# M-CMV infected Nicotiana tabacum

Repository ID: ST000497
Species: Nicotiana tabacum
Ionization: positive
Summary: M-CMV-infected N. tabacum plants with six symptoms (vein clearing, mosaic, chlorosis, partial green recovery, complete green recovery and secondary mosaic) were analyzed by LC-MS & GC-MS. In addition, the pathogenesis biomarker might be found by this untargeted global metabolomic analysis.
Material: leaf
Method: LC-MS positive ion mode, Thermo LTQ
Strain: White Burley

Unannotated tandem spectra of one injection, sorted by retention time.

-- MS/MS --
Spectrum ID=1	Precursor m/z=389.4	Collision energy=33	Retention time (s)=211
#m/z	RelativeIntensity (%)
313.3	100
371.3	76
325.3	48
372.3	38
314.3	28
326.3	20
343.4	17
370.5	14
312.4	11
344.3	8
324.5	6
342.3	3

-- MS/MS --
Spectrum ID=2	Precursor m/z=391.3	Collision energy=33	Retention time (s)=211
#m/z	RelativeIntensity (%)
372.3	100
314.3	75
326.2	40
313.3	33
373.4	23
344.3	17
315.3	13
327.3	9
325.3	8
149.0	7
345.4	4
343.4	3
374.4	3
278.9	3
371.3	2

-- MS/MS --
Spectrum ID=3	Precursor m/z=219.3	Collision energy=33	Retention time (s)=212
#m/z	RelativeIntensity (%)
200.2	100
87.9	20
105.9	20
101.9	16
201.2	15
70.0	5
174.1	5

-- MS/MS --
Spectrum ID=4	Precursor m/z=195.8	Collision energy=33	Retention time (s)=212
#m/z	RelativeIntensity (%)
163.9	100
163.1	18
178.1	5
177.0	4
182.0	3
181.3	3
179.1	2

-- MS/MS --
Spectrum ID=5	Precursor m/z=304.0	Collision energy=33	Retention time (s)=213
#m/z	RelativeIntensity (%)
286.8	100
199.1	24
286.2	11
285.2	5
110.9	2

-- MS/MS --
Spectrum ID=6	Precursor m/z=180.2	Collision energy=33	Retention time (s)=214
#m/z	RelativeIntensity (%)
134.0	100
133.0	85
163.0	55
135.1	21
132.0	11
162.0	11
160.9	7
151.1	6
148.1	3
180.0	2
152.0	2

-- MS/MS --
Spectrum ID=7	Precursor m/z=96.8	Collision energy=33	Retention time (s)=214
#m/z	RelativeIntensity (%)
96.8	100
69.0	1

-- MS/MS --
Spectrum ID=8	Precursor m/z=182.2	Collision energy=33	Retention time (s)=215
#m/z	RelativeIntensity (%)
134.1	100
135.0	51
133.1	43
136.1	9
162.0	3
163.0	3

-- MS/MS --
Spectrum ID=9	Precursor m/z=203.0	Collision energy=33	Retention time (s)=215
#m/z	RelativeIntensity (%)
159.0	100
184.8	38
158.1	11
156.0	4
159.9	4
152.0	3
176.4	3

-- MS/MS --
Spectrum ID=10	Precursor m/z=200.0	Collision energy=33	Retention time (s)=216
#m/z	RelativeIntensity (%)
182.0	100
181.1	6
183.1	5

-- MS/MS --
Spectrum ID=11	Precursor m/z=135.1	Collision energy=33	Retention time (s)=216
#m/z	RelativeIntensity (%)
134.9	100
89.1	2

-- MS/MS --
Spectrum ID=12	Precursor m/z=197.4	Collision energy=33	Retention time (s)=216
#m/z	RelativeIntensity (%)
181.0	100
180.3	10
163.1	3
179.0	2
164.1	2

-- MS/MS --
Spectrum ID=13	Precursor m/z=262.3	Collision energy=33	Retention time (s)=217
#m/z	RelativeIntensity (%)
200.2	100
201.3	13
244.3	12

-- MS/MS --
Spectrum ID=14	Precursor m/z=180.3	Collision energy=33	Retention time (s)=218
#m/z	RelativeIntensity (%)
133.9	100
133.0	76
135.0	17
132.0	9
162.1	3
163.0	3
161.0	3

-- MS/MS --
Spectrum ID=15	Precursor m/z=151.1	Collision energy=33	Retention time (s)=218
#m/z	RelativeIntensity (%)
123.0	100
151.1	32
122.0	14
124.0	10
132.9	4
132.0	3

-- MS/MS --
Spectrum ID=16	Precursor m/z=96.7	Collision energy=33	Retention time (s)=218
#m/z	RelativeIntensity (%)
97.0	100
69.0	1

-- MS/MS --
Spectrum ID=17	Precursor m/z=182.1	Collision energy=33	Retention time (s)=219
#m/z	RelativeIntensity (%)
134.0	100
133.0	47
135.0	41
136.1	4
150.0	3
161.9	3
160.8	2

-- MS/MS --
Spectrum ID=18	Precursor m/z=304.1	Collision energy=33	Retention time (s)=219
#m/z	RelativeIntensity (%)
286.9	100
199.1	15
286.0	7
285.2	6
271.2	2
273.3	2

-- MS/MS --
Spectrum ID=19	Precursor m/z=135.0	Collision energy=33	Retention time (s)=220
#m/z	RelativeIntensity (%)
135.1	100
88.9	16
107.0	1
117.0	1

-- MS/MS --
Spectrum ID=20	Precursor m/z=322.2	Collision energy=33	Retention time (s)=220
#m/z	RelativeIntensity (%)
305.3	100

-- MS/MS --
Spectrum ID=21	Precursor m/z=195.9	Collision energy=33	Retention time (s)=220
#m/z	RelativeIntensity (%)
163.8	100
162.9	22
178.0	11
177.1	6
181.9	5
179.0	4
134.0	3

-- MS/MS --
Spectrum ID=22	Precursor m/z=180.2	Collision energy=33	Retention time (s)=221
#m/z	RelativeIntensity (%)
134.0	100
133.1	85
163.0	23
132.1	19
135.0	17
162.1	6
161.0	4
151.0	3

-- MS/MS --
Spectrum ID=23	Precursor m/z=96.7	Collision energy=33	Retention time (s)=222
#m/z	RelativeIntensity (%)
95.9	100
97.0	82

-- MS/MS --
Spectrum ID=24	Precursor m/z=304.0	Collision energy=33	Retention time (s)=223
#m/z	RelativeIntensity (%)
286.8	100
199.2	20
285.2	7

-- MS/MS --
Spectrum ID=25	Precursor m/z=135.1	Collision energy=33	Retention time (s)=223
#m/z	RelativeIntensity (%)
135.0	100
89.0	35
107.0	2
117.0	2
102.9	1

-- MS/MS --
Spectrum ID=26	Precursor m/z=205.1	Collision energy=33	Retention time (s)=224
#m/z	RelativeIntensity (%)
187.1	100
186.2	62
170.1	30
169.0	9
149.1	9
188.0	4
174.1	3

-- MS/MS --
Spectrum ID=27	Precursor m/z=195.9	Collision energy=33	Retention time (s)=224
#m/z	RelativeIntensity (%)
163.9	100
162.9	19
178.1	7
177.1	5
181.9	4
179.1	3
134.0	2

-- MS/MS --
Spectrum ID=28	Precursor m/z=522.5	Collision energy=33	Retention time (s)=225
#m/z	RelativeIntensity (%)
329.3	100
504.6	43
505.5	23
330.4	21
503.5	18
192.1	14
328.3	9
331.5	6
193.2	5
227.1	5
313.3	4
325.4	3
458.5	3
311.1	3
457.6	3
324.5	3
254.3	3
164.1	2
226.1	2
255.2	2
502.4	2

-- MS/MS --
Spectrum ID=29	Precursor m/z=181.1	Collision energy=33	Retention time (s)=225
#m/z	RelativeIntensity (%)
134.0	100
133.1	73
163.0	23
135.1	20
132.0	7
161.9	4
148.9	4
161.0	3
164.0	2

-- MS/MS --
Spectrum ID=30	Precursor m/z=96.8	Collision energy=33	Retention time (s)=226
#m/z	RelativeIntensity (%)
95.9	100
97.0	70

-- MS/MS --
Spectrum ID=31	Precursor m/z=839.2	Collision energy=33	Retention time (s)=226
#m/z	RelativeIntensity (%)
821.4	100
659.4	38
820.7	21
802.4	11
789.5	11
658.8	8
788.5	7
677.4	7
627.4	5
803.5	4
819.6	4
554.4	3
807.5	2

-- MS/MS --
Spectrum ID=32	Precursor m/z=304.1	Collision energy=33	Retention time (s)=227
#m/z	RelativeIntensity (%)
286.8	100
199.1	19
285.1	4
200.2	4

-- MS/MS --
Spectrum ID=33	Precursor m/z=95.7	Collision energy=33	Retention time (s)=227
#m/z	RelativeIntensity (%)
95.9	100
95.0	44

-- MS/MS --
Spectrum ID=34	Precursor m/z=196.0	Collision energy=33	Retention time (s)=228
#m/z	RelativeIntensity (%)
163.9	100
163.0	15
181.7	5
177.1	4
178.1	4
179.1	2
134.1	2

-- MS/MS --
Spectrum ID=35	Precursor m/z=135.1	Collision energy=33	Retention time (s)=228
#m/z	RelativeIntensity (%)
135.1	100
89.0	43
106.9	3
117.0	2
88.3	2
102.0	1
115.9	1

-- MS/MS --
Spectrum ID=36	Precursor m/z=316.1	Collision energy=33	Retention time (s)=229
#m/z	RelativeIntensity (%)
299.1	100
298.4	12
271.3	8
297.1	4
245.4	4
287.3	3
283.2	2
269.3	2
284.2	2

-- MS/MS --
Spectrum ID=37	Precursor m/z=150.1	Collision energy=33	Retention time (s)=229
#m/z	RelativeIntensity (%)
150.0	100
132.0	17
131.1	16
123.0	7
122.0	4
133.1	3
130.0	3
148.0	1
121.2	1

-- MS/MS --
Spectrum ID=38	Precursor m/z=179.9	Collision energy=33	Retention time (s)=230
#m/z	RelativeIntensity (%)
163.0	100
132.9	43
134.0	17
131.9	15
151.1	6
161.0	5

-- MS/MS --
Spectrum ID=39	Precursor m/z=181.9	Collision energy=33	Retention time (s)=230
#m/z	RelativeIntensity (%)
134.0	100
133.0	46
134.9	39
164.0	12
149.9	8
163.0	7
148.9	5
135.9	5
161.9	3
167.6	2

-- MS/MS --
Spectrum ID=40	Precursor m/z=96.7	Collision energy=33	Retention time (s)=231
#m/z	RelativeIntensity (%)
95.9	100
97.0	78

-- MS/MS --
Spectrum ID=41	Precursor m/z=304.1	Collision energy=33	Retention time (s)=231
#m/z	RelativeIntensity (%)
286.8	100
199.0	18
285.3	5

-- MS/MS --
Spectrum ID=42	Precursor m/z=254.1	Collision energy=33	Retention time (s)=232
#m/z	RelativeIntensity (%)
237.0	100
149.0	3

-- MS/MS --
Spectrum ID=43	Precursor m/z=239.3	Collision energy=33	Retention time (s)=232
#m/z	RelativeIntensity (%)
157.2	100
158.2	10
130.1	10
221.1	4
101.0	2

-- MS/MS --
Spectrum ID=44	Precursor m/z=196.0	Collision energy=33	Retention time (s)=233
#m/z	RelativeIntensity (%)
163.8	100
163.1	24
177.0	7
178.0	7
181.8	6
179.0	4
149.2	3
134.1	2

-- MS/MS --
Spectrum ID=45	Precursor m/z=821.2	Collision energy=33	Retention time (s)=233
#m/z	RelativeIntensity (%)
659.3	100
627.4	41
789.3	6
303.3	5
583.5	4
698.2	3
641.4	3
285.2	2

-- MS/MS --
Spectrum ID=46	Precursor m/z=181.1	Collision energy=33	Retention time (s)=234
#m/z	RelativeIntensity (%)
134.0	100
133.1	78
163.0	33
135.0	23
132.0	7
162.1	6
149.0	4
164.1	4
161.0	2

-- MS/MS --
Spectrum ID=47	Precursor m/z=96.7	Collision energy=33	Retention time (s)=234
#m/z	RelativeIntensity (%)
95.9	100
96.9	65

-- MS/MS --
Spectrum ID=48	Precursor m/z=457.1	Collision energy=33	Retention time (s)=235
#m/z	RelativeIntensity (%)
439.0	100
191.1	49
209.1	40
421.2	28
133.1	6
403.2	6
411.5	4
165.1	3
335.3	2
377.3	2

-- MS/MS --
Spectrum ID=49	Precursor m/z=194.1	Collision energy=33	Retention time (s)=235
#m/z	RelativeIntensity (%)
166.1	100
167.0	9
165.2	5

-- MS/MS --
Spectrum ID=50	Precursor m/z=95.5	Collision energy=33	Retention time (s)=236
#m/z	RelativeIntensity (%)
96.0	100
94.9	41

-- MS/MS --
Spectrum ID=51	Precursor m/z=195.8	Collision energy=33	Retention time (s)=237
#m/z	RelativeIntensity (%)
164.0	100
163.2	31
177.1	8
167.1	7
177.9	7
181.7	6
134.0	3
179.1	3
135.0	2

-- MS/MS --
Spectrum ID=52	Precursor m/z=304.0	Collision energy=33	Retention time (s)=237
#m/z	RelativeIntensity (%)
286.8	100
285.2	24
199.2	16
285.9	2

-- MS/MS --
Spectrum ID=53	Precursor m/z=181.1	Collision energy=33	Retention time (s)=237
#m/z	RelativeIntensity (%)
134.0	100
133.0	69
163.1	36
135.0	21
132.2	11
162.1	5
149.0	4
164.1	3
161.0	3

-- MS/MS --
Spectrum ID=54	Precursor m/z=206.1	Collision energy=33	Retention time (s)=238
#m/z	RelativeIntensity (%)
188.9	100
187.1	10
169.9	4
171.2	2

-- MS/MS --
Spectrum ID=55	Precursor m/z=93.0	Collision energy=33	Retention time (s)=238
#m/z	RelativeIntensity (%)
92.9	100
60.9	45
75.0	4

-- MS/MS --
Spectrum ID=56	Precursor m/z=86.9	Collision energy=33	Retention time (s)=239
#m/z	RelativeIntensity (%)
86.8	100
68.9	1
59.0	1

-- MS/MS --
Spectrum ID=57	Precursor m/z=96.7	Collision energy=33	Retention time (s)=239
#m/z	RelativeIntensity (%)
95.9	100
97.0	76

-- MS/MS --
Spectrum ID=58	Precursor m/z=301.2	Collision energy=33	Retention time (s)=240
#m/z	RelativeIntensity (%)
133.0	100
134.1	78
271.4	9
270.3	6

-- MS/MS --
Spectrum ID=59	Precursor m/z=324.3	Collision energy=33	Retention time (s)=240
#m/z	RelativeIntensity (%)
294.2	100
189.9	48
295.2	26
293.2	13
191.1	10
172.2	6
188.9	5

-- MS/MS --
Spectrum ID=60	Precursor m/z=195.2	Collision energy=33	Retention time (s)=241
#m/z	RelativeIntensity (%)
163.0	100
177.0	3
164.1	3
150.2	2
